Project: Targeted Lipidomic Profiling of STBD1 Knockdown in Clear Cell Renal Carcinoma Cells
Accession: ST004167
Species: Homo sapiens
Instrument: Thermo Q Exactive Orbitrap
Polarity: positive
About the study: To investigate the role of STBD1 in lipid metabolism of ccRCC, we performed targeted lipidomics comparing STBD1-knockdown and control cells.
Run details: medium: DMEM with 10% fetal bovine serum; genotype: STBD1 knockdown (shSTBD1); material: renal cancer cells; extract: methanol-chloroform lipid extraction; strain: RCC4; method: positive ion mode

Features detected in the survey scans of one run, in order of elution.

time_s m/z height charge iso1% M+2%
559 265.179 3.4e4 - - -
559 407.333 3.4e4 - - -
560 533.563 2.1e5 - - -
560 554.551 1.9e5 - - -
560 592.566 1.6e5 - - -
560 926.585 1.0e5 - - -
560 468.478 9.1e4 - - -
560 234.221 2.7e4 - - -
562 814.512 2.0e5 - - -
562 913.577 1.8e5 - - -
562 1530.081 5.8e4 - - -
564 704.558 4.1e5 1 39 -
564 734.502 2.5e5 - - -
564 908.622 2.4e5 - - -
564 891.596 2.3e5 1 64 -
564 1490.115 2.1e5 - - -
564 841.529 1.8e5 - - -
564 256.263 5.8e4 - - -
565 770.061 3.8e5 - - -
565 884.614 3.3e5 1 54 -
565 764.571 2.5e5 - - -
565 765.578 2.1e5 - - -
565 676.528 1.9e5 - - -
565 1468.133 1.6e5 - - -
565 1484.104 8.7e4 - - -
565 512.416 7.2e4 - - -
567 1486.120 3.0e5 - - -
568 783.069 6.3e5 - - -
568 730.574 5.4e5 - - -
568 1512.134 4.7e5 - - -
568 812.542 4.5e5 1 66 -
568 1542.650 4.4e5 - - -
568 1573.116 3.5e5 1 86 -
568 1622.213 2.3e5 - - -
568 399.770 1.7e5 - - -
570 1531.648 5.7e5 - - -
570 1550.136 4.4e5 1 111 -
570 1504.167 2.8e5 - - -
570 818.638 2.1e5 - - -
571 1556.159 4.7e5 - - -
571 760.699 4.2e5 - - -
571 1544.658 3.1e5 2 156 -
571 1576.129 2.5e5 - - -
571 759.904 1.9e5 - - -
571 1511.125 1.8e5 - - -
573 816.576 4.0e5 1 56 79
573 778.571 3.7e5 - - -
573 1577.155 1.7e5 1 145 -
574 1175.366 5.9e5 2 119 -
574 1320.082 3.1e5 1 108 -
574 824.617 2.9e5 1 75 -
574 852.561 2.1e5 - - -
576 1347.099 2.9e5 - - -
576 888.649 2.4e5 - - -
576 756.586 1.5e5 - - -
577 1188.372 5.3e5 2 113 -
577 816.610 4.1e5 1 62 -
577 1201.378 3.6e5 2 87 -
577 738.542 3.5e5 - - -
577 1537.145 3.4e5 1 71 -
577 632.568 2.8e5 - - -
577 1558.113 2.7e5 - - -
577 1510.121 2.3e5 - - -
577 804.575 2.1e5 - - -
579 796.078 5.9e5 - - -
579 858.597 4.2e5 1 62 -
579 772.524 3.9e5 1 45 -
579 809.084 3.7e5 - - -
579 409.403 1.3e5 - - -
579 468.390 1.0e5 - - -
580 692.523 5.7e5 1 40 -
580 555.581 3.5e5 - - -
580 352.108 7.3e4 - - -
582 867.544 2.7e5 1 47 -
582 866.542 2.4e5 - - -
582 595.573 2.2e5 - - -
582 893.559 1.9e5 1 37 -
582 884.614 1.2e5 - - -
582 619.566 9.3e4 - - -
582 255.195 7.7e4 - - -
583 710.593 5.6e5 1 60 -
583 820.584 4.1e5 1 67 26
583 520.582 1.5e5 - - -
583 944.558 8.9e4 - - -
583 755.575 6.0e4 - - -
585 758.606 4.1e5 - - -
585 820.646 3.4e5 1 63 -
585 586.517 2.9e5 - - -
585 546.524 2.8e5 - - -
585 564.536 2.1e5 - - -
585 748.528 1.9e5 1 43 -
585 798.629 1.1e5 - - -
585 889.653 1.1e5 - - -
586 762.502 2.9e5 1 51 -
586 842.627 2.0e5 - - -
586 1522.081 1.7e5 - - -
586 1548.095 1.6e5 1 143 -
586 1500.100 1.1e5 1 137 -
586 780.589 9.6e4 - - -
588 1526.117 3.4e5 1 80 51
588 657.581 1.4e5 - - -
590 1466.911 5.7e5 - - -
590 1488.892 5.6e5 1 114 36
590 1504.134 3.1e5 1 78 -
590 759.609 3.0e5 - - -
590 688.528 2.9e5 1 50 -
590 1576.127 2.5e5 1 87 -
590 774.541 2.4e5 1 47 -
590 809.651 2.3e5 - - -
590 1462.084 2.1e5 1 94 -
590 1509.077 1.3e5 - - -
590 1551.117 1.2e5 - - -
590 554.587 8.5e4 - - -
590 275.277 7.6e4 - - -
590 252.203 7.1e4 - - -
590 270.214 7.1e4 - - -
590 250.988 6.6e4 - - -
590 377.326 6.0e4 - - -
591 531.498 4.5e5 2 64 -
591 627.536 4.1e5 - - -
591 1552.130 3.4e5 1 75 76
591 638.610 2.8e5 - - -
591 726.463 2.6e5 1 57 -
591 1440.893 1.7e5 1 133 -
591 551.326 1.7e5 - - -
591 785.586 1.2e5 - - -
591 1598.113 1.2e5 - - -
591 1484.072 1.1e5 1 122 -
591 283.175 7.6e4 - - -
593 1488.101 5.3e5 1 125 -
593 1534.082 4.5e5 1 54 52
593 1558.080 1.8e5 - - -
593 845.675 1.4e5 - - -
593 600.468 7.5e4 - - -
594 788.518 5.8e5 1 40 -
594 400.397 5.7e5 2 64 -
594 1510.083 4.4e5 1 84 -
594 1530.148 2.6e5 1 79 -
594 799.787 2.3e5 1 78 -
594 816.551 2.3e5 1 60 -
594 1532.064 2.2e5 1 75 -
594 782.509 1.9e5 - - -
594 1550.110 1.5e5 - - -
594 1574.111 1.5e5 1 107 -
594 630.620 1.4e5 - - -
594 1560.101 1.3e5 - - -
596 1263.832 6.1e5 1 62 -
596 562.455 6.0e5 2 79 -
596 1285.813 3.2e5 1 85 -
596 810.681 9.4e4 - - -
596 645.583 7.6e4 - - -
597 856.506 1.5e5 1 47 -
597 850.631 8.3e4 - - -
597 729.560 6.9e4 - - -
597 520.582 6.8e4 - - -
597 924.494 6.1e4 - - -
597 847.641 5.7e4 - - -
597 859.603 3.9e4 - - -
597 868.611 3.5e4 - - -
599 842.603 5.2e5 1 60 -
599 406.329 2.1e5 - - -
599 1237.817 1.7e5 - - -
599 750.591 1.6e5 - - -
599 537.536 1.4e5 - - -
599 1259.798 1.3e5 - - -
599 884.615 8.4e4 1 62 -
599 866.542 7.9e4 - - -
599 893.560 7.4e4 - - -
599 690.544 6.4e4 - - -
599 840.527 6.0e4 - - -
599 428.385 4.4e4 - - -
599 250.178 4.3e4 - - -
599 805.582 4.0e4 - - -
599 281.247 3.5e4 - - -
599 878.578 3.3e4 - - -
599 344.228 2.5e4 - - -
600 578.491 1.7e5 - - -
600 584.573 1.4e5 - - -
600 460.270 4.4e4 - - -
600 834.523 4.3e4 - - -
600 425.198 3.6e4 - - -
600 246.243 3.3e4 - - -
600 527.435 2.6e4 - - -
602 764.638 2.3e5 1 55 19
602 590.549 1.9e5 - - -
602 851.557 1.1e5 - - -
602 846.634 9.4e4 - - -
602 1467.911 8.6e4 - - -
602 876.647 5.5e4 - - -
602 780.552 4.5e4 - - -
602 707.542 4.5e4 - - -
604 820.524 3.5e5 1 65 -
604 902.587 1.3e5 1 51 -
604 804.577 9.4e4 - - -
604 854.543 9.3e4 1 55 -
604 888.510 8.8e4 - - -
604 1521.110 6.8e4 - - -
604 754.728 6.6e4 1 73 -
604 255.232 5.4e4 - - -
604 716.557 5.0e4 - - -
